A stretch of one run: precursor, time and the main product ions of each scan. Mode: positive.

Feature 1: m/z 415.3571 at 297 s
strong (>30%): 151.0758 415.3613
medium (5-30%): 123.1135 177.0893 191.1031 205.1225 285.1641 341.3128
weak (<5%): 88.1162 135.0773 397.3530

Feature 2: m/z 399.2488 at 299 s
strong (>30%): 399.2469
medium (5-30%): 59.0669 199.0719 299.1639
weak (<5%): 338.9835

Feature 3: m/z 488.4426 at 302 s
strong (>30%): 327.2527 418.1626
medium (5-30%): 362.1017 417.1573 471.3111
weak (<5%): 88.1141 147.0225 148.1228 165.0323 211.0028 324.1799 359.2112 361.0969 428.3568

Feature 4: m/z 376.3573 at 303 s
strong (>30%): 376.3546
medium (5-30%): 256.9644 267.2667
weak (<5%): 67.0558 203.0709

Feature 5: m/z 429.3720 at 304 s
strong (>30%): 165.0905 429.3675
medium (5-30%): 137.0986 205.1158
weak (<5%): 69.0713

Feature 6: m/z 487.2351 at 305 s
strong (>30%): 417.1544 487.2386
medium (5-30%): 210.9947 305.0245 361.0894 468.3913
weak (<5%): 147.0273

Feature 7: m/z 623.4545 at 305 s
strong (>30%): 511.1930 567.2522 623.4543
medium (5-30%): 203.1373 223.0534 225.0563 244.1710 281.1170 336.1827 454.1344 455.1314 510.1850 510.2055 565.3958

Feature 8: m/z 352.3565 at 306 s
strong (>30%): 352.3558
medium (5-30%): 143.1561 279.0883
weak (<5%): 74.0963 126.0871 127.0891 170.1562 197.1311

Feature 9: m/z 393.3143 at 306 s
strong (>30%): 393.3180
medium (5-30%): 149.0212 150.0294 151.0273 168.0415 268.1849
weak (<5%): 253.1553 268.1751

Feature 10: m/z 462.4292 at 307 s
strong (>30%): 429.0797 444.3836 445.3686
medium (5-30%): 147.0596 167.0661 341.0182 341.0352 379.2455 379.2730 402.3833 427.3623 427.3871 445.1060 445.1283

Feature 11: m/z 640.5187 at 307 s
strong (>30%): 623.3163
medium (5-30%): 293.2115 510.1887 511.1894 567.2535 605.4758 640.5127
weak (<5%): 223.0483 313.2759 336.1782 367.2452 454.1277 455.1258 566.2501

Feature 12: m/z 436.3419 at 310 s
strong (>30%): 149.0239 391.2864 419.3261
medium (5-30%): 167.0324 261.1517 279.1557 419.1773
weak (<5%): 71.0924

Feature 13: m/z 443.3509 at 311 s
strong (>30%): 163.1494 177.1643 425.3403
medium (5-30%): 107.0799 139.0764

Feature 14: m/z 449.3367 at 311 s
strong (>30%): 59.0627 449.3351
medium (5-30%): 300.9879

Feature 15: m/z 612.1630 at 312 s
strong (>30%): 281.0515 297.0836 355.0705 612.1626
medium (5-30%): 223.0567 223.0676 267.0043 489.0741 595.1446
weak (<5%): 207.0306 207.0464 299.0615 357.0598 371.1008

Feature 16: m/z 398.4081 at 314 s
strong (>30%): 227.1402 353.3578 363.2625 381.2815 381.3572
medium (5-30%): 59.0681 133.0989 173.1378 229.1572 245.1575 381.2187 381.3744
weak (<5%): 159.1144

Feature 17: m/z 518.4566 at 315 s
strong (>30%): 518.4555
medium (5-30%): 88.1138 431.3534
weak (<5%): 151.0727

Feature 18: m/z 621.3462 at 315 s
strong (>30%): 453.1208 509.1833 565.2439
medium (5-30%): 215.1393 223.0497 239.0818 271.2047 279.1118 279.1237 297.1284 335.1782 397.0608 415.1866 433.1577

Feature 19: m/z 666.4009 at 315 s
strong (>30%): 621.3080
medium (5-30%): 509.1873 565.2522 649.3418
weak (<5%): 239.0874 279.1178 339.2943 367.2318 367.2581 433.1561 565.2296 621.4655 631.4742 631.4850

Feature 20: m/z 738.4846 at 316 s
strong (>30%): 549.4856 738.4757
medium (5-30%): 88.1174 118.1231 721.5151
weak (<5%): 721.4724

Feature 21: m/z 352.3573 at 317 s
strong (>30%): 352.3588
medium (5-30%): 279.0929
weak (<5%): 86.1009 88.1139 102.1360 143.1562 209.1157 293.1813 335.2849

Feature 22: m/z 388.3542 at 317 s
strong (>30%): 129.0552 371.2223 371.3118 388.3562
medium (5-30%): 57.0755 71.0893 88.1142 101.0622 111.0398 133.0844 177.0994 177.1144 177.1275 259.1868

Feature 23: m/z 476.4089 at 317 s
strong (>30%): 431.3505
medium (5-30%): 167.0687 476.4087
weak (<5%): 137.0574 151.0738 161.0582 291.1982 361.2764 413.3473 423.3441 459.2827 459.3667

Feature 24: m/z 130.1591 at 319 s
strong (>30%): 130.1597
medium (5-30%): 74.0990 88.1141
weak (<5%): 57.0718 85.0694 102.0918

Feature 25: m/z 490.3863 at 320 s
strong (>30%): 100.1132 165.0871 490.3789
medium (5-30%): 59.0646 59.0738

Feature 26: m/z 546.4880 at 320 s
strong (>30%): 100.1133 473.2995 546.4898
medium (5-30%): 83.0872 323.2054 451.1315 468.3785 529.3647
weak (<5%): 88.1130 100.1361

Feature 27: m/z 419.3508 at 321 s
strong (>30%): 149.0222 153.0539
medium (5-30%): 57.0815 153.0479

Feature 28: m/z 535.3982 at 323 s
strong (>30%): 207.1397 535.3965
medium (5-30%): 88.1144 189.1311 235.1340 253.1428
weak (<5%): 121.0981 139.0754 147.1216 155.0746 165.1288 166.0639 175.1114 217.1194

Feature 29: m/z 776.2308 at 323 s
strong (>30%): 355.0703 371.1021 776.2302
medium (5-30%): 223.0631 281.0501 341.0158 429.0869 445.1179 503.1024 741.1961
weak (<5%): 266.9990 297.0794 415.0425 519.1426

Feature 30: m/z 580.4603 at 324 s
strong (>30%): 535.3936 580.4559
medium (5-30%): 207.1388 563.4924
weak (<5%): 118.1227

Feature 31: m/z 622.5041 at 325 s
strong (>30%): 509.1896 510.1886 566.2501
medium (5-30%): 224.0529 271.2067 272.2061 279.1192 280.1135 335.1763 336.1779 453.1051 453.1281 454.1280 565.2455

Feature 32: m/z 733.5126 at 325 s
strong (>30%): 184.0732 309.2793 727.4958 733.5115
medium (5-30%): 121.0986 185.0766 186.0749 221.1401 310.2922 716.4941
weak (<5%): 89.0628

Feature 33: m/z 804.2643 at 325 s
strong (>30%): 804.2650
medium (5-30%): 184.0704 184.0828
weak (<5%): 619.5266

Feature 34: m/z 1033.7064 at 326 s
strong (>30%): 1033.7047
medium (5-30%): 283.2657 309.2769 413.2678 643.2859 643.3160
weak (<5%): 309.2618 413.3840

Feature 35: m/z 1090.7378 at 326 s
strong (>30%): 1090.7450
medium (5-30%): 309.2778 643.2885 644.3017 1082.2201
weak (<5%): 469.3544 470.3456 621.3142 644.2745

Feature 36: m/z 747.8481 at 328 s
strong (>30%): 309.2799 575.4996 747.8490
medium (5-30%): 184.0733 742.1784
weak (<5%): 133.0854 339.2938 383.3235 465.3445

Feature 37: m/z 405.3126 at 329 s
strong (>30%): 405.3116
medium (5-30%): 262.1669 322.2209
weak (<5%): 149.0195

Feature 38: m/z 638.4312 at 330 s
strong (>30%): 621.3095
medium (5-30%): 509.1840 565.2509 638.4328
weak (<5%): 88.1140 215.1452 223.0520 271.2029 279.1135 335.1789 453.1234

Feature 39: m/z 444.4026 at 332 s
strong (>30%): 185.1168 427.3747
medium (5-30%): 121.1050 139.1111 315.2573
weak (<5%): 111.1173 297.2330

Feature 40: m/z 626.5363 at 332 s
strong (>30%): 327.2542 339.2858 573.4972 591.4869 626.5450
medium (5-30%): 475.2928 563.4570 573.4808 591.5038 609.3717
weak (<5%): 67.0562

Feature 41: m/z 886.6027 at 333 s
strong (>30%): 886.6021
medium (5-30%): 103.0889
weak (<5%): 102.1287 869.5873

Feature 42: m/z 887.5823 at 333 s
strong (>30%): 846.4475 887.5908
medium (5-30%): 104.0713 756.5226 846.4825
weak (<5%): 103.0851 669.3171 806.4930

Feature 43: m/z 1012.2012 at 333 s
strong (>30%): 1012.2009
medium (5-30%): 177.1169 309.2782 949.4585
weak (<5%): 283.2684 309.2584

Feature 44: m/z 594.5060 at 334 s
strong (>30%): 469.3625
medium (5-30%): 88.1133 429.3778 451.3435 489.4039 594.5020
weak (<5%): 451.3616 489.3863

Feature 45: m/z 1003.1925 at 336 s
strong (>30%): 1003.1904
medium (5-30%): 309.2781 994.6738
weak (<5%): 133.0845 177.1142 309.3061 310.2835 353.3114 441.3453 784.5950 994.1771 999.9544

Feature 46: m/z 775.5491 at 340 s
strong (>30%): 339.2897 775.5387
medium (5-30%): 149.0229 391.2858 590.5193 590.5378
weak (<5%): 309.2770 385.3517 590.4941

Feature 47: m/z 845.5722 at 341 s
strong (>30%): 283.2570 391.3153 444.2309 503.2961 666.4854 741.5090 741.5494 785.5546 786.4667 837.1050
medium (5-30%): 184.0822 219.1729 284.2705

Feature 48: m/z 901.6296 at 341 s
strong (>30%): 901.6311
medium (5-30%): 283.2666 309.2799 893.1294
weak (<5%): 123.1194 133.0856 432.3088 439.3346 683.4883 884.5607

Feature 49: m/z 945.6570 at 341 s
strong (>30%): 945.6563
medium (5-30%): 283.2636 309.2733 937.1697
weak (<5%): 133.0848 309.2919

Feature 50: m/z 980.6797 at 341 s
strong (>30%): 980.6813
medium (5-30%): 309.2799 972.1678
weak (<5%): 133.0882 175.0977 353.3184 459.2927 520.3384 595.3331 652.5148 963.6421

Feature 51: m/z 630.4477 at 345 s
strong (>30%): 309.2794
medium (5-30%): 310.2903 374.2375 441.3129 570.4306 577.5230
weak (<5%): 133.0891 339.2864

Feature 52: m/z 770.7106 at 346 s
strong (>30%): 385.3457 386.3516
medium (5-30%): 184.0757 309.2768 310.2831 483.3629 497.3493 573.4841 712.5311 735.5541 752.4875 752.5425
weak (<5%): 283.2593 693.5487

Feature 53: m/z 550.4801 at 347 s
strong (>30%): 445.3700
medium (5-30%): 88.1127 139.0763 289.2899 307.2981 427.3581 429.3734 550.4835
weak (<5%): 149.1371 163.1474 165.0884 193.0856 417.3785 509.3118

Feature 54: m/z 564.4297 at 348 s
strong (>30%): 547.4081 564.4241
medium (5-30%): 120.9949 193.0159 211.0269 289.1813 361.2088 379.2163 445.3643
weak (<5%): 102.9841 529.4167 529.4328 546.4173 547.3233

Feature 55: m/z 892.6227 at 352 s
strong (>30%): 892.6310
medium (5-30%): 309.2776 884.1008 884.1238
weak (<5%): 615.5289 627.5319 745.4471 754.5335 832.4395 832.5295 861.5082 862.4518 870.4825 875.5619

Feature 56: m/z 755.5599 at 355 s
strong (>30%): 572.4716 696.4634
medium (5-30%): 146.9816 550.4903 571.4716 695.4617
weak (<5%): 549.4858

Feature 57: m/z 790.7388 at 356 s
strong (>30%): 605.5411 732.5541
medium (5-30%): 184.0733 369.3511 603.5364 604.5394 649.5193
weak (<5%): 404.3883 746.9948

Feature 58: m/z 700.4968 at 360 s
strong (>30%): 682.5596 683.4803
medium (5-30%): 119.0875 120.0872 264.2679 415.3246 502.4781 520.5100 538.5050 682.4754
weak (<5%): 121.0925 252.2678 267.2661

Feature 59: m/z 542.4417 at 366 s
strong (>30%): 243.1595 409.3307 437.3572 542.4374
medium (5-30%): 269.1690 355.2784 437.3803 465.3974 507.3365
weak (<5%): 69.0702 224.9972 265.2479 269.1785 525.3676

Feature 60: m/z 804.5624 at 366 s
strong (>30%): 804.5541
medium (5-30%): 309.2795 621.4866 745.4753
weak (<5%): 146.9812 184.0762 265.2586 599.4941 599.5033 603.5499 604.5211 745.5193 796.0485 796.0897

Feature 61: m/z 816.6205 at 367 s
strong (>30%): 758.5686
medium (5-30%): 184.0737 816.6221
weak (<5%): 627.5330 631.5620

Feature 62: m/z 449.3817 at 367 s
strong (>30%): 416.3621 431.3863
medium (5-30%): 59.0649 150.0670 163.0783 164.0756 165.0902 416.3414
weak (<5%): 431.3461

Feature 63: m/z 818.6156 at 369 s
strong (>30%): 760.5789 806.5662
medium (5-30%): 184.0725 385.3448 623.5031 629.5493 647.5126 747.4735 747.4954 759.5565 771.4911 809.5836 818.6210
weak (<5%): 647.4842

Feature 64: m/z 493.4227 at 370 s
strong (>30%): 430.3766 493.4292
medium (5-30%): 165.0896 429.3837 448.3919
weak (<5%): 109.1032 166.0949 211.2053 237.2174 265.2509 402.3486 412.1098 429.3616 476.2919

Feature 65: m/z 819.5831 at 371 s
strong (>30%): 746.5686 761.5765 806.5403 806.5944 807.5619
medium (5-30%): 184.0629 598.4866 603.5401 630.5625 765.4745 771.4902 786.6026 808.5597 808.6039

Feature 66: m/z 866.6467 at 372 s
strong (>30%): 808.5858
medium (5-30%): 184.0741
weak (<5%): 143.1541 502.3325 623.4889 747.5200 781.5704 783.5762 784.4830 806.5521 806.5903 831.6422

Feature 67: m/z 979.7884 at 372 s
strong (>30%): 533.4158
medium (5-30%): 469.3695 979.7983
weak (<5%): 785.5746 806.5734 807.5703

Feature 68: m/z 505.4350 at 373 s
strong (>30%): 59.0633
medium (5-30%): 429.3778 445.3445
weak (<5%): 324.9697

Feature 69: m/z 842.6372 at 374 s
strong (>30%): 784.5848 842.6303
medium (5-30%): 184.0731
weak (<5%): 395.3701 413.3727

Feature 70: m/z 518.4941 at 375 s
strong (>30%): 262.2499 518.4984
medium (5-30%): 93.0743 250.2404 280.2593 500.4896
weak (<5%): 121.1026 483.4151

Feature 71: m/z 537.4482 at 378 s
strong (>30%): 262.2577 263.2546 519.4296 519.4954 537.4462
medium (5-30%): 95.0841 251.2552 257.2094 280.2738 281.0470 283.2256 337.2723 519.4571
weak (<5%): 263.2325

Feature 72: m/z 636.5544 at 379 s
strong (>30%): 636.5486
medium (5-30%): 100.1142 337.2904 521.4338 618.4910 618.5244 619.3682
weak (<5%): 319.1843 339.2854 351.2451 351.2834 428.3651 576.4020 601.5377

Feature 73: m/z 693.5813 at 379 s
strong (>30%): 578.5241
medium (5-30%): 59.0621 181.0889 309.2733 329.9389 419.2548 588.4623 676.5179 676.5315
weak (<5%): 59.0684 59.0758 356.9725 357.9813 397.2878

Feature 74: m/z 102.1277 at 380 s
strong (>30%): 60.0482 102.1299
medium (5-30%): 58.0674 60.0847 74.0994
weak (<5%): 57.0757 61.0686 72.0836 84.0859

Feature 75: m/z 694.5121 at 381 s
strong (>30%): 579.5383
medium (5-30%): 309.2754 589.4999 659.5150 686.0145
weak (<5%): 259.2092 265.2544 381.3123

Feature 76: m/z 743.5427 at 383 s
strong (>30%): 184.0739 602.5212
medium (5-30%): 185.0765
weak (<5%): 125.0006 503.3339 601.5180 741.1990

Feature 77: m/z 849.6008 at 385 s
strong (>30%): 789.4869 849.6075
medium (5-30%): 309.2726 311.2986 431.3936 550.4738 550.4951 734.5779 762.6072 764.5609 786.4793 789.5240 814.6344 841.1089

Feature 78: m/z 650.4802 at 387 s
strong (>30%): 283.2650 309.2761 650.4803
medium (5-30%): 95.0883 265.2516 633.5022 641.9738
weak (<5%): 89.0605 133.0999 247.2442 339.2925 633.5323

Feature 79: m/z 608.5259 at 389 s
strong (>30%): 445.3658 608.5208
medium (5-30%): 351.2497 429.3712 445.3398
weak (<5%): 277.2182

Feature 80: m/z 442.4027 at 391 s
strong (>30%): 425.3867 442.4061
medium (5-30%): 81.0712 95.0838 109.1099 135.1232 149.1360 407.3651 425.3724
weak (<5%): 189.1608

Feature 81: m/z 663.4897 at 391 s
strong (>30%): 309.2779 663.4893
weak (<5%): 89.0614 441.3582

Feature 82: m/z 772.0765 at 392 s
strong (>30%): 184.0738 760.5842 761.5875
medium (5-30%): 185.0758 577.5184 599.4946 723.4924 724.4957 769.1629 772.0751
weak (<5%): 124.9988 146.9798 599.5185 600.4874

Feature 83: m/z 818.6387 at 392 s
strong (>30%): 760.5818
medium (5-30%): 184.0739 818.6320
weak (<5%): 633.5768

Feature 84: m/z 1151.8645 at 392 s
strong (>30%): 760.5845 782.5644 783.5676 1151.8564
medium (5-30%): 184.0721 599.4886 761.5649 761.6003 1134.8214 1134.8715
weak (<5%): 309.2680 1116.8269 1134.7856 1134.8556

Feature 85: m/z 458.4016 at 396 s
strong (>30%): 165.0910 429.3686 458.3952
medium (5-30%): 137.0960 205.1227 409.3650 441.3672 441.4018
weak (<5%): 111.0461 147.1147 325.3116 347.2936 441.3248 441.4464

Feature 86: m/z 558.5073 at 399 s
strong (>30%): 558.5096
medium (5-30%): 287.2432
weak (<5%): 523.4512

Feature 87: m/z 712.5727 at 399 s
strong (>30%): 712.5688
medium (5-30%): 261.2210 277.2174 421.3037 573.4801 577.5109 577.5281 597.5009 677.5162
weak (<5%): 339.2956

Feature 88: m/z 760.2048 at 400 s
strong (>30%): 184.0745 355.0703 371.1041 760.2029
medium (5-30%): 223.0590 266.9925 281.0525 341.0143 575.5048
weak (<5%): 124.9956 297.0833 429.0764 496.3273

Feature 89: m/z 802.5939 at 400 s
strong (>30%): 802.5840
medium (5-30%): 219.1736 577.5093 578.5021 578.5328 603.5289 764.4611 785.5769
weak (<5%): 149.1306 197.0829 220.1743 263.1299 285.2624 617.5713

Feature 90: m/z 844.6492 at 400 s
strong (>30%): 786.6000
medium (5-30%): 184.0729 844.6489

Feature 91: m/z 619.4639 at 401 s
strong (>30%): 309.2802 619.4623
weak (<5%): 135.1096 265.2574

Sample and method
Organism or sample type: Homo sapiens
Sample: treatment: vehicle control (untreated); method: positive ion mode; material: white adipose tissue
Title: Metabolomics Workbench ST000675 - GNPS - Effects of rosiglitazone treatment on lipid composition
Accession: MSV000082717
